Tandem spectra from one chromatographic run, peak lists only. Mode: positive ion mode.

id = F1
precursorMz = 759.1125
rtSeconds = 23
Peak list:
624.032 | 3
623.030 | 13
622.028 | 100
540.004 | 2
138.091 | 13
122.068 | 4
121.065 | 35

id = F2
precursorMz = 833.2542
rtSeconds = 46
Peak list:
833.255 | 100
631.216 | 7
291.067 | 6
210.072 | 5
133.047 | 8

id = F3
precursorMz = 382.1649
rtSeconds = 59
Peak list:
301.111 | 10
283.096 | 24
255.099 | 3
220.050 | 30
203.042 | 11
202.039 | 79
186.024 | 3
185.031 | 11
184.029 | 100
174.046 | 9
156.032 | 19
138.022 | 5
84.961 | 9

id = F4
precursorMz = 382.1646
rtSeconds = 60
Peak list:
301.107 | 4
284.103 | 4
283.098 | 19
220.050 | 32
203.040 | 5
202.039 | 94
185.025 | 5
184.028 | 100
174.046 | 4
172.006 | 2
156.033 | 8
138.026 | 2
84.960 | 4

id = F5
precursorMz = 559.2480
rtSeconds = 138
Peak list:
477.226 | 21
476.227 | 67
431.217 | 7
378.189 | 6
345.188 | 11
344.181 | 100
231.131 | 37
229.071 | 5
211.058 | 9
201.089 | 8
198.122 | 5
179.119 | 5
175.059 | 5
173.091 | 7
157.047 | 5
145.053 | 5
133.049 | 15
115.038 | 8
85.030 | 8

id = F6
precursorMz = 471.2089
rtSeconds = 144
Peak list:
343.197 | 4
322.141 | 7
295.147 | 3
294.142 | 5
260.143 | 2
232.150 | 4
224.074 | 10
223.071 | 100
213.125 | 3
213.087 | 3
196.079 | 6
195.077 | 63
187.109 | 2
186.092 | 2
181.097 | 3
173.093 | 3
162.076 | 3
155.084 | 3
147.078 | 3
136.074 | 5
133.066 | 3
132.066 | 18
129.102 | 3
110.072 | 4
101.074 | 2
86.096 | 3
86.060 | 5
70.066 | 3

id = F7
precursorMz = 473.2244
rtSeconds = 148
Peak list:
322.139 | 8
294.144 | 11
232.146 | 2
224.074 | 13
223.071 | 100
213.087 | 4
196.079 | 7
195.077 | 61
161.071 | 3
122.060 | 2
116.071 | 13

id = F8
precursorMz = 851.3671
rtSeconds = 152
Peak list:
851.368 | 100
720.324 | 5
719.319 | 13
689.303 | 5
688.303 | 15
593.259 | 8
592.257 | 14
591.251 | 36
495.216 | 3
460.204 | 5
459.207 | 13
346.162 | 5
294.150 | 6
261.124 | 20
237.123 | 3
233.130 | 10
229.157 | 13
223.072 | 5
215.105 | 4
136.076 | 6

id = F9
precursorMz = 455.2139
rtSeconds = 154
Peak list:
322.139 | 5
294.145 | 8
232.144 | 3
224.074 | 13
223.072 | 100
213.088 | 3
196.079 | 10
195.077 | 82
179.081 | 2
167.082 | 2
166.050 | 3
161.071 | 3
133.076 | 2
122.060 | 3
116.071 | 14

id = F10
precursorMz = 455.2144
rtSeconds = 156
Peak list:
323.144 | 2
322.141 | 7
294.146 | 10
232.146 | 3
224.075 | 12
223.072 | 100
213.089 | 3
196.080 | 9
195.077 | 85
167.082 | 3
166.051 | 3
161.071 | 2
122.061 | 3
116.071 | 14

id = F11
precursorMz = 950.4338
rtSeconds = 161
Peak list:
950.434 | 100
948.480 | 4
819.397 | 7
818.395 | 15
788.387 | 4
787.366 | 8
720.315 | 4
691.320 | 6
690.317 | 26
655.328 | 6
651.315 | 3
650.316 | 5
588.266 | 5
558.273 | 11
553.268 | 3
445.229 | 4
383.192 | 5
374.158 | 3
328.147 | 5
262.125 | 4
261.124 | 13
234.134 | 3
233.127 | 12
231.133 | 8
204.091 | 3
136.075 | 10

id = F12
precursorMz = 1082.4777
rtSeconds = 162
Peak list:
1082.477 | 100
952.435 | 2
951.444 | 6
950.435 | 18
919.422 | 5
861.401 | 3
860.402 | 4
824.363 | 2
823.360 | 4
822.368 | 9
818.380 | 4
787.355 | 3
690.320 | 7
655.337 | 3
558.283 | 4
363.176 | 3
265.092 | 3
261.124 | 9
234.125 | 3
233.135 | 5
204.088 | 3
177.054 | 5

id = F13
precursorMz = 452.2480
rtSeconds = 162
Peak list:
322.140 | 8
294.145 | 9
232.145 | 3
224.075 | 8
223.071 | 100
196.080 | 6
195.077 | 69
166.049 | 3
161.071 | 2
133.077 | 2
116.071 | 12

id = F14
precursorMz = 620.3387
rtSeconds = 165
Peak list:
559.022 | 5
558.017 | 27
541.008 | 13
540.007 | 100
478.993 | 3
477.989 | 35
475.993 | 18
458.278 | 6
457.986 | 4
455.988 | 21
415.975 | 14
413.979 | 13
395.966 | 4
393.973 | 20
391.975 | 3
387.204 | 4
373.965 | 4
359.207 | 3
353.955 | 4
352.948 | 4
351.961 | 5
331.955 | 7
329.959 | 6
309.955 | 4
291.940 | 3
290.929 | 5
289.942 | 7
287.947 | 3

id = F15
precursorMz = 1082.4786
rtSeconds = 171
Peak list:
1082.480 | 100
992.438 | 2
952.431 | 3
951.440 | 7
950.438 | 15
950.360 | 3
921.411 | 2
920.412 | 3
919.413 | 4
823.358 | 5
822.363 | 13
820.395 | 2
819.399 | 2
818.408 | 3
788.378 | 2
787.375 | 7
690.320 | 8
630.269 | 2
560.297 | 2
558.276 | 3
445.231 | 1
374.177 | 1
363.186 | 2
328.145 | 2
261.124 | 5
233.128 | 7
199.109 | 2
136.075 | 4

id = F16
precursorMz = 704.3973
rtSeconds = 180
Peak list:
590.338 | 4
589.336 | 8
572.327 | 7
571.322 | 36
561.337 | 4
543.327 | 7
491.264 | 7
490.270 | 15
489.229 | 6
474.263 | 6
473.257 | 21
472.256 | 100
445.265 | 17
444.260 | 77
427.240 | 3
374.191 | 14
373.188 | 86
346.194 | 5
345.192 | 24
311.112 | 4
309.097 | 7
273.163 | 4
225.121 | 4
178.057 | 4
177.058 | 8
173.091 | 11
129.101 | 4
116.070 | 9

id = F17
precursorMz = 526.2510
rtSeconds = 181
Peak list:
508.239 | 6
393.175 | 15
366.185 | 8
365.183 | 35
348.176 | 4
347.170 | 5
314.173 | 20
295.111 | 12
294.108 | 100
284.123 | 5
276.097 | 6
267.116 | 6
266.114 | 65
248.101 | 8
237.088 | 15
230.124 | 6
217.120 | 9
205.061 | 4
173.091 | 6
171.112 | 5
136.075 | 5
129.103 | 11
128.073 | 5
116.070 | 15
115.086 | 5
86.096 | 4
72.082 | 5
70.067 | 9

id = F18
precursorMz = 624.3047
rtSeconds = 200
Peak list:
622.030 | 100
558.018 | 4
540.007 | 11
477.991 | 5
475.993 | 3
455.990 | 3
393.972 | 3

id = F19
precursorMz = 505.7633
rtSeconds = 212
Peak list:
343.236 | 3
257.074 | 4
256.070 | 20
255.065 | 100
227.098 | 2
214.118 | 2
199.180 | 3
199.077 | 2
189.079 | 2
185.166 | 4
183.152 | 3
183.114 | 4
173.131 | 3
173.092 | 3
155.083 | 3
130.087 | 5
129.104 | 3
127.088 | 2
120.082 | 16
110.071 | 4
86.096 | 4
84.080 | 2
72.084 | 2
70.066 | 6

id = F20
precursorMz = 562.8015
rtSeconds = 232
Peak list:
503.154 | 4
353.110 | 5
343.165 | 5
311.176 | 4
269.090 | 5
260.134 | 4
259.100 | 5
241.090 | 5
217.081 | 7
216.142 | 11
215.139 | 100
214.122 | 9
212.100 | 4
211.143 | 5
209.104 | 4
207.123 | 4
189.087 | 5
186.121 | 11
183.149 | 7
179.070 | 11
172.073 | 15
152.041 | 5
151.040 | 31
137.059 | 20
129.104 | 5
120.085 | 6
101.074 | 4
70.066 | 14

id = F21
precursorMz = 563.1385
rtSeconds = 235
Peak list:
561.354 | 2
560.311 | 2
526.211 | 2
245.131 | 2
201.126 | 3
180.102 | 3
179.070 | 20
164.074 | 3
152.044 | 8
151.039 | 100
143.080 | 3
141.101 | 4
138.063 | 3
137.060 | 27
131.091 | 2
130.048 | 3
129.101 | 3
121.100 | 2
120.081 | 11
86.103 | 3

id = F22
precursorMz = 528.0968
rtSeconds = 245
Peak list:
329.035 | 8
311.023 | 6
293.014 | 4
284.047 | 3
283.045 | 35
278.051 | 9
277.048 | 100
274.039 | 46
256.068 | 6
255.066 | 22

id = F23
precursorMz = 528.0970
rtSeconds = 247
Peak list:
525.283 | 2
460.249 | 3
345.172 | 2
335.240 | 5
283.046 | 6
278.050 | 13
277.048 | 100
274.043 | 10
255.067 | 11
208.066 | 2
148.003 | 6

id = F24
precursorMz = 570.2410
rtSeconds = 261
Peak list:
570.243 | 100
568.236 | 4
567.352 | 16
553.231 | 5
552.229 | 13
549.324 | 3
534.218 | 3
462.262 | 4
318.074 | 3
311.148 | 3
304.175 | 3
303.179 | 3
269.190 | 4
242.000 | 3
205.978 | 4
184.074 | 4
180.102 | 7
153.092 | 3
147.115 | 4

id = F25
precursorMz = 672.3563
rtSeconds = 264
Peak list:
461.210 | 5
443.250 | 6
384.208 | 9
356.195 | 4
344.184 | 7
330.166 | 7
313.163 | 4
312.156 | 18
289.205 | 5
288.204 | 16
287.201 | 100
284.138 | 15
270.195 | 7
269.188 | 14
260.160 | 6
258.158 | 5
256.145 | 10
243.181 | 4
243.133 | 8
242.150 | 11
231.101 | 5
228.134 | 5
215.139 | 8
205.122 | 10
183.113 | 9
159.092 | 10
146.091 | 4
101.074 | 5

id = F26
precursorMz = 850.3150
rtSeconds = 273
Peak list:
500.308 | 2
483.296 | 2
482.295 | 8
467.285 | 2
466.285 | 8
465.287 | 35
464.283 | 100
339.271 | 8
321.258 | 2
272.065 | 2
271.061 | 17

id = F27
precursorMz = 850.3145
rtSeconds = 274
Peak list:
538.259 | 3
483.297 | 4
482.290 | 9
466.288 | 7
465.289 | 33
464.284 | 100
339.270 | 10
272.064 | 7
271.062 | 22
229.158 | 2
126.023 | 3

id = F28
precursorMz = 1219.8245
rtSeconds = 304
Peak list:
814.555 | 7
813.551 | 14
795.540 | 3
409.283 | 3
408.283 | 26
407.281 | 89
395.256 | 2
391.279 | 5
390.272 | 26
389.270 | 100
373.275 | 5
372.262 | 12
371.259 | 42
355.262 | 7
354.251 | 22
353.247 | 74
336.243 | 3
335.237 | 8
271.170 | 4
245.153 | 2

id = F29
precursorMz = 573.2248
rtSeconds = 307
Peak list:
536.241 | 2
450.145 | 6
449.142 | 27
448.139 | 100
284.064 | 4
283.061 | 20
180.100 | 2
167.089 | 2
166.087 | 20
164.921 | 3

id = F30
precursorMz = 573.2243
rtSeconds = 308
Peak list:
538.250 | 3
450.150 | 4
449.144 | 29
448.139 | 100
430.137 | 3
283.061 | 16
167.090 | 3
166.087 | 22

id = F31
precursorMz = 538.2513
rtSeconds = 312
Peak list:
538.252 | 100
535.340 | 7
535.291 | 4
522.244 | 3
521.246 | 9
520.303 | 4
520.239 | 22
504.315 | 5
503.233 | 4
502.305 | 6
502.227 | 16
463.238 | 4
381.313 | 5
175.111 | 6

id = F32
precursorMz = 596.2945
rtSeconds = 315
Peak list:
596.293 | 100
594.276 | 36
579.286 | 2
578.285 | 13
576.269 | 6
544.310 | 2
538.247 | 5
534.224 | 4
464.282 | 2
299.145 | 6
165.089 | 3

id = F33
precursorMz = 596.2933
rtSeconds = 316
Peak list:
596.294 | 100
594.346 | 1
594.276 | 15
581.287 | 1
580.287 | 2
579.284 | 4
578.283 | 7
576.276 | 1
538.237 | 1
299.142 | 3
204.085 | 2
186.075 | 2
168.065 | 1
126.053 | 1

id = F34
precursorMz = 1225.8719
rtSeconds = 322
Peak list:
819.589 | 4
818.587 | 14
817.583 | 26
800.577 | 4
799.573 | 8
781.562 | 2
391.285 | 7
375.281 | 4
374.278 | 26
373.275 | 100
356.267 | 14
355.264 | 56

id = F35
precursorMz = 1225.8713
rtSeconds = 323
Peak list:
819.590 | 3
818.587 | 12
817.583 | 23
800.576 | 4
799.573 | 7
781.562 | 2
391.285 | 7
375.281 | 4
374.278 | 26
373.275 | 100
357.271 | 2
356.267 | 15
355.264 | 58

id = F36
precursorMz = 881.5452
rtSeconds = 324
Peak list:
391.284 | 3
375.284 | 4
374.278 | 17
373.274 | 61
358.283 | 14
357.279 | 49
356.267 | 26
355.264 | 100
339.269 | 4
337.254 | 4
245.155 | 3

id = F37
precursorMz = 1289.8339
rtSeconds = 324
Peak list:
818.582 | 10
817.583 | 18
800.575 | 3
799.573 | 5
391.284 | 7
375.281 | 4
374.278 | 24
373.274 | 100
357.275 | 7
356.267 | 16
355.264 | 57
337.251 | 2

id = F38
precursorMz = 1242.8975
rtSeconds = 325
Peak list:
839.578 | 7
819.593 | 10
818.585 | 27
817.578 | 43
800.585 | 4
799.580 | 10
432.282 | 4
431.280 | 32
429.263 | 5
428.329 | 5
427.325 | 20
426.322 | 100
424.310 | 5
398.276 | 6
397.275 | 19
392.290 | 4
391.284 | 20
375.278 | 8
374.280 | 24
373.276 | 93
357.282 | 8
356.270 | 15
355.264 | 45

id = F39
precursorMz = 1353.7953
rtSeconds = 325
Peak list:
886.489 | 4
885.480 | 6
882.550 | 5
881.539 | 9
803.596 | 3
802.592 | 8
801.593 | 14
784.579 | 7
783.576 | 15
765.560 | 4
599.392 | 3
442.383 | 3
441.371 | 10
423.364 | 7
397.266 | 4
392.294 | 3
391.285 | 16
376.292 | 4
375.288 | 9
374.278 | 18
373.275 | 100
371.267 | 2
359.286 | 2
358.281 | 11
357.280 | 60
356.265 | 12
355.265 | 51
339.271 | 4

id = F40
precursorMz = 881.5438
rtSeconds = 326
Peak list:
878.437 | 3
631.270 | 5
615.321 | 4
489.320 | 4
431.282 | 6
397.267 | 4
389.272 | 11
387.295 | 6
386.290 | 14
375.281 | 7
374.277 | 12
373.272 | 73
371.257 | 5
358.284 | 11
357.280 | 57
356.266 | 31
355.264 | 100
355.172 | 4
340.275 | 4
339.260 | 6
338.258 | 4
337.254 | 5
321.255 | 3
309.262 | 4
135.116 | 4

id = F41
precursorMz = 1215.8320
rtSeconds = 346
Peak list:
826.549 | 3
825.547 | 15
824.544 | 51
823.541 | 100
821.525 | 2

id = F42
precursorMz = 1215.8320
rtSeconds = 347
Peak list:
838.531 | 2
827.534 | 3
826.528 | 8
825.525 | 14
824.540 | 10
823.537 | 27
822.528 | 49
821.524 | 100
820.512 | 47
819.508 | 43
436.252 | 4
435.250 | 15

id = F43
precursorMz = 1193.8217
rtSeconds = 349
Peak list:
805.549 | 2
804.548 | 7
803.544 | 13
605.397 | 2
431.278 | 3
415.274 | 4
414.270 | 27
413.267 | 100

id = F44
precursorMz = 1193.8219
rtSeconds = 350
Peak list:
805.524 | 3
804.538 | 4
803.546 | 11
431.280 | 3
415.272 | 6
414.270 | 22
413.267 | 100

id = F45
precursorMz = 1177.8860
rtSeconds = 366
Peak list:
787.600 | 3
786.596 | 11
785.593 | 20
768.585 | 2
767.582 | 4
393.299 | 3
376.293 | 6
375.290 | 20
359.285 | 3
358.283 | 26
357.280 | 100
339.269 | 5

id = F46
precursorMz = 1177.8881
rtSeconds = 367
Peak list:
787.601 | 5
786.597 | 18
785.594 | 29
768.587 | 4
767.583 | 7
393.300 | 5
376.293 | 11
375.290 | 41
359.286 | 8
358.283 | 63
357.817 | 2
357.280 | 100
340.272 | 4
339.269 | 16
321.258 | 2
243.211 | 2
215.180 | 2
195.138 | 2

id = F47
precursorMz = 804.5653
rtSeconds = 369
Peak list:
608.921 | 2
608.419 | 3
434.297 | 3
433.293 | 13
416.286 | 19
415.283 | 100
414.271 | 11
413.267 | 42
358.283 | 7
357.280 | 24

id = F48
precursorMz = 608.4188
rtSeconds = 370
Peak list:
468.275 | 3
467.270 | 9
465.254 | 6
450.262 | 7
449.258 | 31
448.247 | 6
447.243 | 20
432.253 | 9
431.248 | 30
430.235 | 4
429.232 | 18
413.238 | 8
411.266 | 5
410.260 | 4
403.268 | 3
402.260 | 5
359.284 | 4
358.283 | 31
357.279 | 100
339.267 | 4
275.201 | 4
261.185 | 4
247.169 | 4
221.154 | 3
215.178 | 4
195.137 | 3
161.134 | 3
147.118 | 4

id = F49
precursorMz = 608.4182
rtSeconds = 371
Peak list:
467.270 | 6
466.257 | 6
465.251 | 15
450.265 | 6
449.259 | 19
448.244 | 17
447.242 | 69
432.250 | 5
431.249 | 19
430.236 | 14
429.232 | 57
411.266 | 11
410.759 | 19
410.258 | 38
402.762 | 6
402.258 | 14
401.754 | 7
401.251 | 12
373.273 | 5
358.282 | 28
357.280 | 100
355.264 | 19
339.271 | 6
337.254 | 11
275.199 | 6
215.180 | 5
175.148 | 6
165.091 | 7

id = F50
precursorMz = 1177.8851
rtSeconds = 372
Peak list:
786.594 | 7
785.594 | 10
376.293 | 6
375.291 | 16
359.288 | 3
358.283 | 23
357.279 | 100
339.267 | 7

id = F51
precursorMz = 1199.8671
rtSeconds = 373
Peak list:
809.580 | 2
808.577 | 9
807.575 | 18
434.296 | 3
433.293 | 12
417.289 | 5
416.286 | 23
415.281 | 100
414.272 | 2
413.268 | 15

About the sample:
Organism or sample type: Acinonyx jubatus
Mass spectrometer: maXis
Study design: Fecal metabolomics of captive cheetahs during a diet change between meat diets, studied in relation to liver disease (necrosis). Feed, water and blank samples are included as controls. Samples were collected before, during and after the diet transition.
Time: DAY 60
Material: feces
Method: C18 positive ESI maXis
Health: healthy
Project: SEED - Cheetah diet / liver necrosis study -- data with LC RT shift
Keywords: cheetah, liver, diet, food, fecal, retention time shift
